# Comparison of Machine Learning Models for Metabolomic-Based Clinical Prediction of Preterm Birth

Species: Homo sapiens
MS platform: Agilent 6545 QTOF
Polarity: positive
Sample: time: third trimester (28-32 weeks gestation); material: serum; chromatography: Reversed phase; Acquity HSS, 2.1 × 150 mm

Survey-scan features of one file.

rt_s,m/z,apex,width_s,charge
639,259.064,8.0e2,4,-
640,300.090,6.9e2,4,-
640,464.313,1.5e3,9,2
640,91.008,9.3e2,116,-
640,709.451,9.1e2,12,2
640,684.960,5.8e2,10,-
641,91.505,3.4e3,164,-
641,568.389,9.6e2,14,-
642,694.477,9.8e2,9,1
642,466.290,7.2e2,10,-
642,567.887,1.6e3,13,-
642,283.224,8.5e2,7,-
642,559.373,6.0e2,14,-
643,693.474,3.1e3,9,-
643,371.275,7.8e2,15,-
644,327.249,7.7e2,16,-
644,503.353,6.4e2,6,-
644,544.005,5.7e2,11,-
644,687.438,1.4e3,13,2
644,465.956,9.5e2,14,-
645,883.594,1.1e3,12,1
645,442.300,5.9e2,12,-
645,451.280,5.8e2,13,-
645,124.964,8.3e2,130,-
646,397.197,5.6e2,5,-
646,450.814,1.3e3,13,2
647,453.793,2.6e3,12,-
647,662.947,6.5e2,14,-
647,666.428,5.9e2,12,-
647,421.254,5.7e2,4,-
647,529.329,6.6e2,14,-
648,335.124,1.4e3,4,1
648,548.854,3.3e3,12,2
648,665.425,2.0e3,14,2
648,367.187,1.1e3,6,-
648,567.349,7.1e2,5,1
648,546.375,1.1e3,13,-
649,281.172,3.8e3,4,1
649,663.449,5.8e2,13,-
649,529.663,5.6e2,13,-
650,545.874,1.9e3,12,1
650,537.360,7.8e2,12,2
651,409.197,2.7e3,3,1
651,508.374,5.8e2,9,-
652,428.801,9.3e2,12,-
652,514.654,7.8e2,13,-
652,438.287,1.2e3,8,2
652,853.583,5.5e2,10,1
653,649.448,1.8e3,10,1
653,641.436,6.1e2,12,-
653,514.988,5.6e2,13,-
653,431.279,3.7e3,12,2
653,70.991,1.3e3,130,-
653,840.571,5.9e2,11,-
653,643.412,2.8e3,13,2
653,343.223,5.4e2,5,-
654,314.305,1.6e3,4,1
654,311.197,6.5e2,5,-
654,515.347,7.4e2,11,-
655,269.247,1.1e3,4,-
655,495.292,3.3e3,2,1
655,339.156,1.7e3,4,1
655,839.568,1.5e3,10,-
656,640.934,8.1e2,13,-
656,57.069,5.2e2,4,-
656,279.158,4.0e3,4,1
657,324.216,3.4e3,4,1
657,500.313,5.4e2,17,-
657,523.861,1.6e3,12,2
658,409.197,2.5e3,5,1
658,411.092,9.9e2,3,1
659,499.978,7.8e2,12,-
660,621.399,3.3e3,12,-
660,619.422,7.1e2,13,2
661,621.900,1.9e3,13,2
661,253.143,5.8e2,4,-
661,354.262,1.3e3,3,-
661,618.921,1.1e3,13,-
661,795.542,1.5e3,10,-
662,355.244,8.2e2,4,-
662,409.265,1.9e3,11,2
663,501.848,1.5e3,12,2
663,796.545,5.9e2,12,-
664,716.459,6.8e2,13,-
664,485.302,8.5e2,11,3
664,600.389,8.4e2,13,-
665,493.334,6.9e2,10,2
666,599.888,1.9e3,13,-
666,605.421,8.1e2,8,-
667,596.908,1.1e3,14,2
667,599.386,3.3e3,14,-
667,283.224,3.1e3,5,1
667,186.583,5.8e2,4,-
668,327.249,5.7e2,7,-
669,694.446,9.6e2,14,2
671,482.814,1.9e3,10,2
671,480.337,7.1e2,13,-
671,470.627,6.2e2,13,-
672,479.835,1.2e3,12,-
672,578.375,7.4e2,12,-
672,361.176,2.1e3,6,1
672,751.516,1.3e3,10,-
673,574.895,1.2e3,13,-
673,581.363,5.2e2,7,-
674,577.373,3.3e3,12,2
674,575.396,7.4e2,12,2
675,313.213,7.1e2,7,-
676,299.198,5.7e2,5,-
676,672.433,1.2e3,14,2
677,349.177,1.5e3,4,1
677,391.186,1.2e3,5,-
678,385.168,9.3e2,4,-
678,190.599,6.5e2,4,-
679,552.882,1.0e3,12,-
679,439.188,2.1e3,4,1
679,460.268,5.6e2,7,-
679,897.609,5.3e2,14,-
679,211.112,1.1e3,4,2
680,509.307,1.1e3,4,-
680,460.801,1.1e3,12,-
680,467.809,5.6e2,11,-
681,555.360,3.1e3,11,2
681,460.300,2.5e3,11,1
681,361.176,1.9e3,8,-
682,650.922,1.0e3,11,-
682,467.307,1.2e3,9,-
682,647.942,6.2e2,12,-
682,457.822,8.0e2,11,-
682,92.503,6.1e2,16,-
682,707.489,7.2e2,11,1
682,553.383,5.9e2,12,-
683,556.363,6.3e2,12,-
683,650.420,1.4e3,12,1
684,693.474,6.0e2,6,-
684,504.650,5.3e2,7,-
685,533.848,1.1e3,16,2
685,649.448,9.7e2,6,1
685,531.370,5.3e2,17,-
686,533.347,2.0e3,14,-
686,438.287,9.0e2,4,2
687,350.304,8.2e2,3,-
687,479.260,1.3e3,3,1
688,605.422,1.4e3,6,1
688,201.976,1.3e3,80,-
688,186.981,1.1e3,8,-
688,853.583,7.0e2,7,-
689,321.239,1.9e3,3,1
689,353.172,6.2e2,3,-
689,182.961,5.5e2,25,-
689,114.956,5.3e2,26,-
689,487.338,5.3e2,5,-
690,223.988,5.5e2,84,-
690,435.270,5.3e2,4,-
690,561.396,1.9e3,5,1
690,517.369,1.6e3,6,1
690,325.213,2.0e3,5,1
691,625.929,6.0e2,14,-
691,303.230,9.6e2,5,-
692,628.407,1.4e3,14,-
692,473.343,1.3e3,7,-
692,233.190,1.5e3,3,-
693,438.286,9.1e2,9,2
693,628.908,9.1e2,15,-
694,530.869,7.3e2,15,-
695,429.317,1.3e3,6,-
695,297.239,5.6e2,6,-
695,606.895,9.2e2,13,-
696,385.291,7.0e2,6,-
696,341.265,5.9e2,6,-
697,512.502,2.2e3,6,1
697,603.916,6.1e2,12,-
698,511.334,2.2e3,12,-
698,315.228,8.6e2,4,-
698,508.856,7.1e2,12,-
699,606.394,1.4e3,11,-
700,511.835,1.1e3,12,-
700,416.273,6.0e2,11,2
701,701.453,6.0e2,15,-
702,311.218,5.2e2,4,-
703,493.276,5.3e2,3,-
704,103.955,2.3e3,58,-
705,297.240,3.1e3,4,1
705,105.953,1.0e3,57,-
705,584.381,1.5e3,13,1
705,341.265,7.2e2,4,-
705,679.440,7.2e2,9,2
706,486.843,5.2e2,12,-
706,581.903,5.6e2,12,-
706,199.169,8.8e2,4,-
706,584.882,8.4e2,13,-
707,111.117,7.1e2,3,-
707,332.278,8.0e2,5,-
708,146.980,3.7e3,58,-
708,489.321,1.2e3,13,2
708,496.829,5.6e2,11,-
708,487.341,5.8e2,16,-
709,303.231,1.1e3,4,-
709,496.328,9.7e2,12,-
710,359.150,1.8e3,3,1
711,305.245,6.9e2,10,-
713,562.367,1.1e3,12,2
714,559.890,5.5e2,12,-
715,335.150,3.0e3,4,1
715,279.231,8.5e2,3,-
715,657.428,6.9e2,12,-
715,329.244,5.9e2,4,-
716,473.286,6.1e2,4,-
716,466.533,1.2e3,6,1
716,123.092,1.4e3,226,-
717,467.307,7.4e2,9,-
719,311.255,1.9e3,9,-
719,663.463,7.4e2,7,-
720,355.281,8.7e2,29,-
720,350.304,1.6e3,5,1
721,305.246,1.4e3,5,-
721,635.414,5.7e2,18,-
721,540.534,2.9e3,6,1
722,509.380,1.7e3,3,-
722,619.438,1.0e3,7,1
722,432.331,5.3e2,3,-
722,459.268,3.9e3,3,1
722,460.362,2.2e3,3,1
722,90.976,1.3e3,4,-
722,489.353,1.1e3,5,1
722,140.068,9.8e2,7,-
722,533.380,8.1e2,4,1
722,531.364,7.7e2,2,-
722,527.254,6.0e2,2,-
722,226.951,2.1e3,3,-
722,326.161,1.1e3,4,1
722,421.110,8.6e2,2,-
722,285.135,5.8e2,6,-
722,463.338,5.6e2,3,-
722,394.149,5.6e2,4,-
723,575.411,1.3e3,7,1
723,507.364,5.5e2,5,-
723,461.322,5.4e2,6,-
723,313.213,1.7e3,3,1
723,537.339,6.6e2,4,-
723,487.338,6.4e2,4,-
724,485.111,2.1e3,3,1
724,507.292,7.6e2,5,-
724,475.338,6.5e2,6,-
725,531.384,1.6e3,6,-
725,526.430,5.6e2,7,-
726,540.354,6.9e2,13,-
726,487.358,1.4e3,7,1
728,399.307,8.0e2,8,-
729,443.333,1.2e3,8,1
729,613.402,5.9e2,12,-
729,118.123,8.7e2,44,-
730,124.087,1.2e3,51,-
730,111.020,6.9e2,64,-
731,518.341,8.1e2,9,-
733,441.200,1.5e3,5,1
733,333.275,7.8e2,7,-
733,453.154,5.8e2,6,-
734,509.380,9.3e2,4,1
734,336.249,6.0e2,3,-
734,531.363,5.8e2,2,-
736,379.137,7.6e2,5,-
736,535.395,6.7e2,4,-
736,311.150,2.0e3,5,1
736,481.349,8.2e2,3,-
737,520.580,9.7e2,11,-
738,139.987,1.1e3,13,-
738,525.349,7.3e2,9,2
739,140.995,1.1e3,12,-
739,115.964,8.0e2,14,-
740,809.500,5.4e2,4,-
741,365.159,8.3e2,5,-
741,349.210,2.0e3,3,1
741,140.068,1.3e3,4,-
741,417.198,7.7e2,4,-
741,487.337,5.2e2,4,-
742,429.153,1.0e3,6,1
742,508.580,8.6e2,9,1
744,186.981,2.1e3,13,-
744,85.941,6.6e2,14,-
744,383.200,5.4e2,5,-
744,98.962,2.8e3,14,-
744,381.203,1.1e3,4,-
744,576.330,5.8e2,3,-
744,282.278,5.5e2,5,-
745,145.955,1.1e3,6,-
745,126.967,7.4e2,5,-
745,101.964,5.6e2,14,-
746,143.959,3.1e3,6,-
746,99.969,1.6e3,6,-
746,637.304,1.8e3,3,1
746,654.330,9.8e2,4,-
746,114.956,6.3e2,12,-
746,100.956,1.2e3,5,-
747,438.320,5.9e2,3,-
748,340.165,1.1e3,6,-
748,568.564,7.1e2,9,-
748,341.159,6.9e2,8,-
749,559.395,1.7e3,4,1
749,511.336,8.9e2,5,-
749,507.364,6.6e2,3,-
749,533.379,6.3e2,5,-
749,343.221,5.9e2,3,-
749,461.322,5.7e2,4,-
749,525.316,5.6e2,2,-
749,489.353,2.4e3,4,1
749,485.320,1.9e3,3,1
749,405.154,1.3e3,7,-
749,513.353,1.3e3,3,1
749,303.153,1.3e3,4,-
749,437.192,1.3e3,7,1
749,515.369,9.9e2,3,-
749,325.210,9.6e2,3,-
749,353.265,7.6e2,3,-
749,744.263,6.9e2,3,-
749,507.302,6.8e2,3,-
749,425.135,6.1e2,2,-
749,491.368,6.0e2,4,-
749,557.379,2.2e3,3,1
749,90.976,1.4e3,3,-
749,281.247,9.7e2,4,-
749,707.375,8.1e2,4,-
749,393.198,7.6e2,3,-
749,517.385,5.8e2,6,-
749,475.337,5.5e2,3,-
750,140.068,1.8e3,5,-
750,561.411,1.5e3,4,1
750,473.140,5.2e2,4,-
750,531.362,1.5e3,3,1
750,509.320,8.6e2,4,-
750,487.338,2.2e3,6,1
750,635.484,5.8e2,3,-
750,553.344,5.2e2,2,-
752,479.309,8.5e2,3,-
752,465.353,6.2e2,9,-
752,381.203,6.2e2,5,-
753,453.346,6.9e2,4,-
754,477.353,6.9e2,3,-
755,114.956,5.7e2,19,-
755,126.967,5.2e2,22,-
756,145.955,9.9e2,19,-
757,243.884,9.2e2,11,-
757,115.964,5.6e2,19,-
757,548.611,8.1e2,10,-
758,350.211,1.2e3,3,-
759,186.981,2.0e3,25,-
760,284.910,7.2e2,11,-
762,536.611,8.0e2,11,-
762,554.370,5.4e2,14,2
763,487.338,8.5e2,3,-
764,363.181,3.9e3,3,1
766,535.323,6.0e2,2,-
773,469.387,2.0e3,3,1
773,514.445,1.4e3,3,1
774,521.418,9.6e2,7,1
776,584.487,9.9e2,2,1
776,582.205,8.5e2,2,1
777,559.130,7.1e2,3,1
777,513.352,2.8e3,5,1
777,541.384,1.1e3,4,1
777,605.376,8.0e2,3,-
777,535.333,6.3e2,7,-
778,559.394,2.6e3,3,1
778,509.379,7.1e2,3,-
778,675.377,6.8e2,3,-
778,581.375,5.9e2,3,-
778,531.362,5.4e2,3,-
778,226.951,3.5e3,6,-
778,489.353,2.3e3,4,1
778,158.964,2.1e3,6,-
778,493.325,9.8e2,4,-
778,511.335,9.5e2,4,-
778,543.400,8.9e2,4,1
779,607.390,3.0e3,3,1
779,90.976,2.6e3,4,-
779,243.941,1.6e3,21,-
779,586.502,1.5e3,4,1
779,107.966,1.5e3,96,-
779,537.350,8.6e2,4,-
779,449.141,6.6e2,4,-
779,515.369,2.1e3,4,1
779,539.367,6.6e2,5,-
779,613.442,5.9e2,5,-
779,140.068,1.1e3,6,-
779,615.457,5.5e2,6,-
781,396.222,6.9e2,8,-
781,517.384,5.8e2,6,-
781,655.359,1.4e3,3,1
781,294.938,5.6e2,95,-
782,395.219,3.2e3,8,-
782,397.215,1.2e3,8,1
783,407.331,6.7e2,8,-
783,186.981,9.2e2,5,-
783,90.507,7.1e2,5,-
784,514.445,1.3e3,5,1
784,184.986,2.4e3,4,-
784,143.958,1.4e3,4,-
784,98.962,1.1e3,4,-
784,145.955,6.9e2,3,-
785,103.955,1.7e3,6,-
786,678.435,6.6e2,6,1
